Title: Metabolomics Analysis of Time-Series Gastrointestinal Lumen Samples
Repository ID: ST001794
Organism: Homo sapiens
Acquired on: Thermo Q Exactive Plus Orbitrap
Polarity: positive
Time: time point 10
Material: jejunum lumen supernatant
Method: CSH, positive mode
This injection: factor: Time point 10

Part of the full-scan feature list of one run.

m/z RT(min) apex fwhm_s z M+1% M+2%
201.1647 0.60 5.1e5 2 - - -
354.2650 0.60 4.9e5 3 - - -
949.6201 0.60 4.6e5 3 - - -
225.1633 0.60 4.4e5 3 - - -
635.3750 0.60 3.5e5 2 - - -
429.8419 0.60 3.4e5 2 - - -
170.0970 0.60 3.2e5 5 - - -
145.1018 0.60 1.6e5 4 - - -
1370.9353 0.60 7.3e5 2 1 65 -
321.2589 0.60 7.2e5 2 - - -
493.3653 0.60 6.0e5 2 - - -
509.3795 0.60 4.7e5 2 - - -
128.0625 0.60 3.0e5 3 - - -
481.3655 0.61 8.7e5 5 - - -
929.6032 0.61 5.3e5 1 2 81 -
1143.2710 0.61 4.9e5 3 2 112 -
348.2030 0.61 4.1e5 2 - - -
280.2646 0.61 1.7e5 4 - - -
940.5970 0.61 1.4e5 3 - - -
506.3496 0.62 8.5e5 2 - - -
192.1389 0.62 7.2e5 2 - - -
287.1499 0.62 5.7e5 1 - - -
260.1507 0.62 2.5e5 2 - - -
497.3873 0.63 9.8e5 5 - - -
226.1236 0.63 9.6e5 2 - - -
943.6035 0.63 7.1e5 4 1 56 -
343.2967 0.63 6.2e5 1 - - -
368.2809 0.63 5.3e5 2 - - -
236.1686 0.63 4.5e5 7 - - -
944.6982 0.63 1.0e6 2 1 42 -
551.4440 0.63 5.7e5 5 1 47 -
488.2707 0.63 5.4e5 3 - - -
230.4011 0.63 5.3e5 2 - - -
230.4081 0.63 3.6e5 2 - - -
523.4125 0.63 3.4e5 4 - - -
482.3496 0.63 3.2e5 2 - - -
230.6522 0.63 3.2e5 2 - - -
510.3210 0.63 2.9e5 2 - - -
1387.9042 0.63 2.7e5 2 - - -
482.3684 0.63 2.3e5 4 - - -
537.4284 0.64 8.9e5 3 1 28 -
478.2484 0.64 8.9e5 2 - - -
224.9057 0.64 7.3e5 2 - - -
340.2729 0.64 5.0e5 2 - - -
694.4564 0.64 3.4e5 3 - - -
269.1756 0.64 1.4e5 2 - - -
512.3368 0.64 5.7e5 1 - - -
583.2570 0.64 3.2e5 3 - - -
327.0093 0.64 1.8e5 2 - - -
483.3457 0.64 1.6e5 3 - - -
194.1183 0.65 5.1e5 49 - - -
404.3024 0.65 5.0e5 3 - - -
214.0328 0.65 5.0e5 18 - - -
353.2702 0.65 3.2e5 4 - - -
585.2742 0.65 2.1e5 2 - - -
555.3165 0.66 9.2e5 2 1 27 -
314.3431 0.66 2.9e5 2 - - -
712.4145 0.66 2.1e5 4 - - -
318.3016 0.66 1.8e5 1 - - -
554.4274 0.66 1.4e5 1 - - -
229.1447 0.66 1.3e5 1 - - -
437.3755 0.67 8.9e5 1 1 30 -
494.2878 0.67 4.4e5 2 - - -
409.2579 0.67 4.2e5 3 1 21 -
553.3009 0.67 3.6e5 3 - - -
556.2584 0.67 2.7e5 2 - - -
142.0044 0.67 2.7e5 13 - - -
358.2971 0.67 2.6e5 2 - - -
151.0972 0.67 1.9e5 26 - - -
356.2452 0.67 1.7e5 2 - - -
390.2651 0.67 2.5e5 2 - - -
411.2743 0.67 1.9e5 2 - - -
364.2346 0.67 1.7e5 2 - - -
167.0135 0.67 1.5e5 24 - - -
442.3182 0.68 7.3e5 2 - - -
419.2421 0.68 4.9e5 2 - - -
490.3552 0.68 2.8e5 3 - - -
240.1970 0.68 1.4e5 2 - - -
460.2714 0.69 2.4e5 4 1 31 -
436.3431 0.69 1.6e5 5 1 25 -
318.3017 0.70 9.1e5 2 1 19 -
465.3053 0.70 7.8e5 2 - - -
172.1703 0.70 4.1e5 2 - - -
125.9868 0.70 2.8e5 13 - - -
415.3183 0.70 2.2e5 3 - - -
256.2284 0.70 1.9e5 4 - - -
518.3534 0.70 1.7e5 2 - - -
196.1810 0.70 1.6e5 5 - - -
362.3279 0.70 1.5e5 2 - - -
464.2854 0.70 1.5e5 6 1 26 -
167.1550 0.70 1.4e5 8 - - -
436.3074 0.70 2.8e5 2 - - -
216.1395 0.70 1.4e5 2 - - -
437.3755 0.71 9.0e5 2 1 26 -
392.3176 0.71 7.1e5 2 - - -
374.3067 0.71 4.1e5 3 - - -
301.2862 0.71 3.5e5 2 - - -
309.2276 0.71 3.4e5 2 - - -
583.2580 0.71 2.2e5 2 - - -
209.1548 0.71 2.1e5 2 - - -
